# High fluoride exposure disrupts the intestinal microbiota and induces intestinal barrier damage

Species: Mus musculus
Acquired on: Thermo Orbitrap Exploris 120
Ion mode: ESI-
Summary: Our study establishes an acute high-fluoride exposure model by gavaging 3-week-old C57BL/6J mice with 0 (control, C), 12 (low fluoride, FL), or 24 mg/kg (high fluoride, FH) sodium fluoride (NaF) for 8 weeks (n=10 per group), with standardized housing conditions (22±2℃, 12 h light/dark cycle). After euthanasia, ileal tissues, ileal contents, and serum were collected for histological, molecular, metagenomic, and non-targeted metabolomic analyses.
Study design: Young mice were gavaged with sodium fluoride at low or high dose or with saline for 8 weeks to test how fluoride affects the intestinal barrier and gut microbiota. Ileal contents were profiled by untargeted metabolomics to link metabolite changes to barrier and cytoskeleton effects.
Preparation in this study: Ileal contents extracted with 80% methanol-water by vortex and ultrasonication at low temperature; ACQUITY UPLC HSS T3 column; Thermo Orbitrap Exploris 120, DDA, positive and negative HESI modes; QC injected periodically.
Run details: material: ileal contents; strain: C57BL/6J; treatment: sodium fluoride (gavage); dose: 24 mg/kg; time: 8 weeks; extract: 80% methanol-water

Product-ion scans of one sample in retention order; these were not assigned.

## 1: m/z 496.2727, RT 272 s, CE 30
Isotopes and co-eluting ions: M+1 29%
<496.272, 100>;<496.463, 1>;<496.082, 1>;<496.119, 1>
<496.420, 1>

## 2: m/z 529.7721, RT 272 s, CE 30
<297.118, 100>;<58.922, 6>;<96.960, 5>

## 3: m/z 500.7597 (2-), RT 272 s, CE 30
<296.616, 100>;<297.118, 25>;<464.301, 4>

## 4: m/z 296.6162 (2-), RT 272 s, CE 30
<296.616, 100>;<96.960, 3>;<496.273, 3>;<497.275, 1>

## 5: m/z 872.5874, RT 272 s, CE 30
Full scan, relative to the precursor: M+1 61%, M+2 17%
<464.300, 100>;<465.305, 7>;<463.305, 2>

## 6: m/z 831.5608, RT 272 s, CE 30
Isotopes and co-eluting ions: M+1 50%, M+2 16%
<423.273, 100>;<407.279, 10>;<424.277, 6>;<422.263, 2>

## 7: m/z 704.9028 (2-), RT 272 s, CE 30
<296.616, 100>;<297.118, 21>;<297.616, 2>;<295.609, 2>

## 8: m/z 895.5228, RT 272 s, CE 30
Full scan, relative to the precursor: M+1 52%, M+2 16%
<487.235, 100>;<487.307, 36>;<488.238, 6>;<486.293, 6>
<485.291, 3>

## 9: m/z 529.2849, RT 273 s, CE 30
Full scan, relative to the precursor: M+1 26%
<529.283, 100>;<297.118, 7>;<96.960, 1>

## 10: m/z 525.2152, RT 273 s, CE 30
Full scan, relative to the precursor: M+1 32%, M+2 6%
<152.995, 100>;<116.928, 46>;<437.266, 33>;<438.270, 20>
<78.959, 13>;<153.999, 5>;<171.006, 4>;<349.238, 3>

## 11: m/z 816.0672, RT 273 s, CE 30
<407.279, 100>;<408.282, 19>

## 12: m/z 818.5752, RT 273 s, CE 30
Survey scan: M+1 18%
<408.282, 100>;<409.285, 83>;<407.279, 55>;<410.288, 24>

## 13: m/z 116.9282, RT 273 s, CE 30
<116.928, 100>;<73.029, 2>;<99.925, 1>

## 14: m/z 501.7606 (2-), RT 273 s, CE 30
<297.118, 100>;<296.616, 98>;<297.616, 47>;<298.117, 9>

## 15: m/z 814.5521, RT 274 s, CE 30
<407.278, 100>;<405.263, 22>;<406.267, 13>

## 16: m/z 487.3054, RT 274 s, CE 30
<487.306, 100>;<96.960, 6>

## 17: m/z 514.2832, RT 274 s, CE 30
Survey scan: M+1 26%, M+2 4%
<514.282, 100>;<514.482, 1>;<514.080, 1>;<514.443, 1>

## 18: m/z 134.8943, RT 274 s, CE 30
<134.894, 100>;<134.867, 4>;<134.921, 1>;<134.915, 1>

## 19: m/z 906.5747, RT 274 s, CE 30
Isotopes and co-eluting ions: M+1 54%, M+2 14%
<498.288, 100>;<499.291, 15>;<500.289, 6>;<497.275, 6>
<496.271, 4>;<501.322, 2>

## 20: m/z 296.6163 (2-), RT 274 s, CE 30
<298.117, 100>;<296.616, 82>;<96.960, 34>;<497.276, 28>
<496.273, 10>;<498.273, 9>;<98.956, 4>

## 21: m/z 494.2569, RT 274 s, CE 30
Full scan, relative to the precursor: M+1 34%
<494.255, 100>;<54.918, 4>;<289.120, 1>;<430.306, 1>
<436.314, 1>;<87.009, 1>;<290.119, 1>

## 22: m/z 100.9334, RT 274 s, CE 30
<100.933, 100>;<73.029, 1>

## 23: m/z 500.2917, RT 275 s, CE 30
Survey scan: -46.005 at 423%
<500.289, 100>;<297.118, 2>

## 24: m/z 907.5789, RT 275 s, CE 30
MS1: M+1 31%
<498.288, 100>;<499.291, 64>;<500.289, 8>;<501.307, 3>

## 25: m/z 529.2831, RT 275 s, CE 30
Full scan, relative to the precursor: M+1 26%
<529.282, 100>;<353.233, 1>;<113.024, 1>;<96.960, 1>
<297.119, 1>

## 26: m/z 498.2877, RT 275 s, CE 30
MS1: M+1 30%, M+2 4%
<498.287, 100>;<498.478, 1>;<498.095, 1>;<498.440, 1>

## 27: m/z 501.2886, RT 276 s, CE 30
<501.290, 100>;<297.118, 36>;<298.117, 1>;<296.703, 1>

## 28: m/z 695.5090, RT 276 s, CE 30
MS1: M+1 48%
<287.222, 100>;<288.225, 5>

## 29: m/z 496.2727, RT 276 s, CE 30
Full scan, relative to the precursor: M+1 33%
<496.272, 100>;<496.080, 1>;<496.463, 1>;<496.422, 1>

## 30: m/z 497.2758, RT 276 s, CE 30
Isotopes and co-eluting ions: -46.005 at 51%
<497.276, 100>;<89.024, 1>

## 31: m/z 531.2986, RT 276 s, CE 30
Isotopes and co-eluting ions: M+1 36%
<531.297, 100>;<59.034, 4>

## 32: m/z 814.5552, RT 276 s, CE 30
<407.278, 100>;<425.290, 5>;<405.264, 4>;<406.268, 2>

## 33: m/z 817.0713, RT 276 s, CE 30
<408.282, 100>;<407.279, 96>;<409.285, 12>;<426.293, 4>
<425.290, 4>

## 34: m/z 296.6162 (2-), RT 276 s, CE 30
<298.117, 100>;<296.616, 76>;<96.960, 33>;<497.275, 28>
<496.272, 11>;<498.274, 7>

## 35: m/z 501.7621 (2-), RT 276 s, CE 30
<296.616, 100>;<297.118, 98>;<297.616, 47>;<298.117, 9>

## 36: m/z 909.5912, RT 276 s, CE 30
<500.290, 100>;<297.118, 93>;<501.294, 91>;<499.291, 64>
<498.288, 39>;<502.302, 5>;<457.291, 5>;<407.280, 4>
<296.110, 3>;<298.118, 3>;<296.703, 2>;<501.436, 2>
<487.235, 2>

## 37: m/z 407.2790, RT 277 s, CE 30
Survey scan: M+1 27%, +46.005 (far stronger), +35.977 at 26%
<407.278, 100>;<405.264, 2>

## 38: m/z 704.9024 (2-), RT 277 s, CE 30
<296.616, 100>;<297.118, 21>;<295.608, 2>;<296.110, 2>
<297.617, 2>

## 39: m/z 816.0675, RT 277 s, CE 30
<407.279, 100>;<408.282, 18>;<425.290, 4>

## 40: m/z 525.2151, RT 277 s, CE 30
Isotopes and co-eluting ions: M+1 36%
<152.996, 100>;<116.928, 55>;<437.266, 30>;<438.270, 17>
<78.959, 13>;<153.999, 6>;<171.006, 4>;<96.960, 2>

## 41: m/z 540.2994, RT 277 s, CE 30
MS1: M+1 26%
<540.298, 100>;<60.034, 4>

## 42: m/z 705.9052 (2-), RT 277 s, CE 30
<296.616, 100>;<297.118, 70>;<297.616, 29>;<298.117, 5>

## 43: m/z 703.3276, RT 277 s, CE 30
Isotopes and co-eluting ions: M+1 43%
<703.324, 100>;<297.118, 1>;<527.263, 1>

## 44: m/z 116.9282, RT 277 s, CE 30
<116.928, 100>;<99.926, 1>;<73.029, 1>

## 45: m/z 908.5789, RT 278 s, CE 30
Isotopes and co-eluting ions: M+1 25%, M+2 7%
<499.291, 100>;<498.288, 73>;<500.289, 63>;<501.289, 3>
<457.296, 3>

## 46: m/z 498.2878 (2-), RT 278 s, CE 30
<501.291, 100>;<296.616, 63>;<500.290, 24>;<297.118, 19>
<297.616, 7>;<457.295, 5>;<502.292, 2>

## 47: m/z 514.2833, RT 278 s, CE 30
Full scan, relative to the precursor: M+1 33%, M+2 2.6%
<514.282, 100>;<122.975, 1>

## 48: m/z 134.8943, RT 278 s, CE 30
<134.894, 100>;<134.867, 3>;<134.922, 1>

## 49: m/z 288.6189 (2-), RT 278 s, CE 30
<288.618, 100>;<96.960, 3>;<480.277, 3>;<481.282, 1>

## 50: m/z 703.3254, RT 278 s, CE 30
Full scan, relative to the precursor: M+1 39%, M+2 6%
<703.324, 100>;<297.118, 1>;<527.261, 1>

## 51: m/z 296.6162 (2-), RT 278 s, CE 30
<298.117, 100>;<296.616, 57>;<96.960, 28>;<497.275, 24>
<496.272, 10>;<498.273, 7>;<298.617, 5>

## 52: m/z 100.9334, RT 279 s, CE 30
<100.933, 100>;<73.029, 1>

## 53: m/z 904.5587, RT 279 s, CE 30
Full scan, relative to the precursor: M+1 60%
<498.287, 100>;<499.290, 6>;<496.273, 3>;<497.276, 2>

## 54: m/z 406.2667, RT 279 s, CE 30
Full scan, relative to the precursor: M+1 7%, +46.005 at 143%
<406.265, 100>;<362.277, 1>

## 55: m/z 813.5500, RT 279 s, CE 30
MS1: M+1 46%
<405.263, 100>;<406.266, 47>;<407.272, 26>

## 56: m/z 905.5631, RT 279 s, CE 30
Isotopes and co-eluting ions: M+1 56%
<498.288, 100>;<499.291, 71>;<500.289, 5>

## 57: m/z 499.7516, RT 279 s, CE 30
<297.118, 100>

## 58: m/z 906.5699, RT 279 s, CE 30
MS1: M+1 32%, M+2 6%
<498.288, 100>;<499.291, 81>;<500.289, 57>;<297.118, 16>
<860.451, 7>;<501.288, 4>

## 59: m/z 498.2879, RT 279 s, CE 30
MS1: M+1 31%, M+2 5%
<498.287, 100>;<55.366, 4>

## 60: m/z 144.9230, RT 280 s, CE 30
<100.933, 100>;<101.934, 3>

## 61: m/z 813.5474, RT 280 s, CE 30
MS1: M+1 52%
<407.276, 100>;<406.266, 65>;<405.263, 57>;<408.280, 5>

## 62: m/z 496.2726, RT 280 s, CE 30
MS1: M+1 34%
<496.272, 100>;<496.463, 1>;<496.081, 1>;<496.120, 1>
<496.420, 1>

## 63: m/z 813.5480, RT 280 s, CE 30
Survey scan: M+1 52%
<405.263, 100>;<406.267, 9>;<407.276, 6>

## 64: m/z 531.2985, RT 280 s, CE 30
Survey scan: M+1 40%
<531.297, 100>;<59.034, 4>

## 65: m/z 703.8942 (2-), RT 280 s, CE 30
<296.616, 100>;<297.118, 23>;<295.609, 6>;<297.616, 4>
<296.111, 2>

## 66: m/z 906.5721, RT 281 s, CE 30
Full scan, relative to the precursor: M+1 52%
<498.288, 100>;<499.291, 25>;<500.289, 14>;<497.275, 2>

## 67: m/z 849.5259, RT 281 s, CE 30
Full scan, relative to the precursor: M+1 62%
<405.263, 100>;<441.241, 23>;<406.266, 7>;<407.280, 5>
<443.266, 4>;<405.332, 3>;<405.193, 2>;<408.284, 2>
<405.213, 2>

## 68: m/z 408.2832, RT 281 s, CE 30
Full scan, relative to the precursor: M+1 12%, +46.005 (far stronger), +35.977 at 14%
<408.281, 100>;<407.279, 6>;<408.426, 1>;<408.140, 1>

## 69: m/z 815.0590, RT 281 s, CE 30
<407.278, 100>;<406.267, 79>;<405.263, 75>;<408.282, 6>

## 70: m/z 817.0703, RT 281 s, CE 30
<407.278, 100>;<408.282, 99>;<409.285, 12>;<406.267, 8>
<405.263, 4>

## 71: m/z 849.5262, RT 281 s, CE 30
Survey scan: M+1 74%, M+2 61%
<405.264, 100>;<407.275, 32>;<406.269, 24>;<443.242, 17>
<445.259, 13>;<408.280, 4>;<510.349, 3>

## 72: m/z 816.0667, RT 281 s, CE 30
<407.278, 100>;<408.282, 18>;<406.267, 12>;<405.264, 7>

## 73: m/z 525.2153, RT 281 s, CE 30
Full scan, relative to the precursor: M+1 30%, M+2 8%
<116.928, 100>;<152.995, 91>;<437.266, 28>;<438.270, 17>
<78.959, 11>;<153.999, 5>;<171.006, 3>;<96.960, 2>
<99.926, 2>

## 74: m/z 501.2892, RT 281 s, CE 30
<501.290, 100>;<297.118, 26>;<298.117, 1>;<96.960, 1>
<496.271, 1>
